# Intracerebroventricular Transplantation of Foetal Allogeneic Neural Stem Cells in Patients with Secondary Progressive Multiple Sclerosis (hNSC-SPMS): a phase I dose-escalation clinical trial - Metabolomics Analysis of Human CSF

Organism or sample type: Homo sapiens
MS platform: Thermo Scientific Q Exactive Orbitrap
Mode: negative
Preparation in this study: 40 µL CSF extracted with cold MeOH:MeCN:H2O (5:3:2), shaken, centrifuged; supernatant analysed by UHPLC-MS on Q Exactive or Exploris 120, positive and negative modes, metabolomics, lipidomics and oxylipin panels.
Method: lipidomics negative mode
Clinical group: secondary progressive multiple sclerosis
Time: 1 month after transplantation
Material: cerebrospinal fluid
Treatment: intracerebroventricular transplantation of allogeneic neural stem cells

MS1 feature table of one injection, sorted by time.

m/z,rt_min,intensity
392.966,4.71,3.8e4
501.027,4.71,3.3e4
189.007,4.71,3.1e4
222.977,4.71,2.9e4
456.996,4.71,2.2e4
205.997,4.71,1.7e4
320.990,4.71,1.6e4
427.003,4.71,1.5e4
336.994,4.71,1.4e4
171.014,4.71,1.4e4
485.049,4.71,1.3e4
330.984,4.71,1.3e4
434.219,4.71,1.3e4
232.998,4.71,1.2e4
394.961,4.71,1.2e4
188.971,4.71,1.1e4
160.973,4.71,9.7e3
156.990,4.71,9.5e3
554.347,4.71,8.0e3
238.990,4.72,6.6e4
237.992,4.72,5.1e4
441.018,4.72,4.8e4
425.041,4.72,4.1e4
269.013,4.72,4.0e4
377.986,4.72,4.0e4
194.981,4.72,3.3e4
174.992,4.72,3.0e4
254.949,4.72,2.8e4
284.991,4.72,2.5e4
352.933,4.72,2.0e4
476.985,4.72,1.9e4
286.003,4.72,1.8e4
523.022,4.72,1.6e4
201.323,4.72,1.6e4
341.110,4.72,1.6e4
243.953,4.72,1.5e4
353.932,4.72,1.3e4
279.076,4.72,1.3e4
217.337,4.72,1.2e4
362.972,4.72,1.2e4
458.991,4.72,1.0e4
168.002,4.72,9.8e3
159.978,4.72,9.8e3
259.122,4.72,9.3e3
365.032,4.72,6.6e4
224.032,4.72,5.9e4
303.023,4.72,5.0e4
400.999,4.72,4.6e4
178.950,4.72,4.2e4
381.010,4.72,3.8e4
238.969,4.72,3.8e4
318.994,4.72,3.2e4
271.941,4.72,2.9e4
161.010,4.72,2.8e4
174.954,4.72,2.0e4
289.007,4.72,2.0e4
463.013,4.72,1.8e4
229.930,4.72,1.6e4
483.005,4.72,1.5e4
137.027,4.72,1.4e4
351.017,4.72,1.3e4
317.004,4.72,1.2e4
211.919,4.72,1.1e4
316.979,4.73,4.1e4
141.052,4.73,3.9e4
260.954,4.73,3.9e4
325.017,4.73,3.6e4
447.035,4.73,3.2e4
238.892,4.73,3.0e4
407.021,4.73,2.4e4
398.982,4.73,2.3e4
243.014,4.73,2.2e4
317.977,4.73,2.1e4
172.957,4.73,1.9e4
190.985,4.73,1.8e4
260.874,4.73,1.8e4
154.946,4.73,1.8e4
222.683,4.73,1.7e4
196.994,4.73,1.5e4
127.000,4.73,1.3e4
480.986,4.73,1.2e4
215.005,4.73,1.2e4
433.121,4.74,9.6e3
179.118,4.75,7.1e3
159.975,4.76,3.2e4
157.061,4.76,3.2e4
284.170,4.76,2.0e4
357.014,4.76,1.3e4
280.167,4.76,9.1e3
184.134,4.76,8.9e3
272.151,4.76,8.6e3
229.119,4.76,7.3e3
300.182,4.76,6.9e3
184.109,4.76,5.8e3
210.066,4.76,5.7e3
208.098,4.77,9.1e3
253.120,4.77,9.1e3
277.156,4.77,8.0e3
313.177,4.77,7.3e3
235.109,4.77,6.5e3
138.091,4.77,6.0e3
281.151,4.77,1.0e4
448.083,4.77,7.8e3
243.135,4.77,7.5e3
135.047,4.78,1.6e4
433.067,4.78,1.1e4
596.122,4.78,9.4e3
286.203,4.78,8.9e3
438.824,4.78,7.5e3
145.076,4.78,7.1e3
299.259,4.78,7.1e3
242.061,4.78,8.4e3
249.124,4.78,8.1e3
213.113,4.78,7.8e3
197.118,4.78,7.6e3
310.178,4.78,7.4e3
180.066,4.78,6.9e3
249.136,4.78,6.3e3
143.082,4.78,5.8e3
217.098,4.78,5.4e3
431.033,4.79,1.2e4
417.323,4.79,1.0e4
491.090,4.79,7.2e3
671.100,4.80,4.0e4
581.105,4.80,2.3e4
596.101,4.80,1.2e4
222.679,4.80,1.1e4
449.062,4.80,8.6e3
612.134,4.80,7.4e3
191.118,4.80,7.0e3
175.133,4.80,6.3e3
328.985,4.81,2.8e4
316.076,4.81,1.7e4
434.949,4.81,1.1e4
390.295,4.81,9.5e3
146.024,4.81,8.8e3
597.100,4.81,8.6e3
747.137,4.81,8.2e3
427.019,4.81,8.1e3
254.221,4.81,8.0e3
152.107,4.81,5.2e3
392.074,4.81,1.2e4
373.063,4.81,1.2e4
300.044,4.81,1.1e4
543.120,4.81,8.7e3
376.907,4.81,8.4e3
243.053,4.81,8.4e3
264.182,4.81,8.2e3
232.155,4.81,7.0e3
179.056,4.81,7.0e3
317.072,4.81,6.8e3
130.086,4.81,6.1e3
361.260,4.81,6.0e3
247.018,4.82,1.7e4
222.683,4.82,1.2e4
261.136,4.82,7.9e3
215.129,4.82,7.4e3
268.167,4.82,7.0e3
225.149,4.82,6.6e3
247.145,4.82,6.4e3
202.029,4.83,1.6e4
611.133,4.83,1.3e4
283.192,4.83,7.2e3
139.075,4.83,7.1e3
283.228,4.83,9.0e3
583.102,4.83,8.6e3
188.092,4.83,7.0e3
134.035,4.83,5.4e3
389.291,4.84,3.7e4
449.044,4.84,2.0e4
582.105,4.84,1.1e4
411.024,4.84,1.0e4
270.252,4.84,8.7e3
221.067,4.85,9.1e3
134.046,4.85,8.7e3
301.006,4.85,8.0e3
212.140,4.85,5.3e3
179.118,4.85,5.6e3
216.114,4.86,8.7e3
221.025,4.86,7.9e3
282.995,4.86,6.7e3
256.156,4.86,6.2e3
352.982,4.88,8.4e3
222.679,4.88,9.9e3
135.894,4.88,6.4e3
172.142,4.89,6.1e3
747.136,4.89,6.1e3
227.129,4.89,5.6e3
269.861,4.90,8.6e3
525.133,4.90,7.4e3
145.086,4.91,5.9e3
316.890,4.91,6.4e3
334.897,4.91,6.1e3
207.077,4.92,5.7e3
267.197,4.92,5.6e3
270.860,4.93,9.2e3
139.075,4.93,6.4e3
136.039,4.93,6.4e3
266.862,4.93,5.4e3
180.066,4.94,7.0e3
315.193,4.94,6.8e3
161.913,4.95,7.6e3
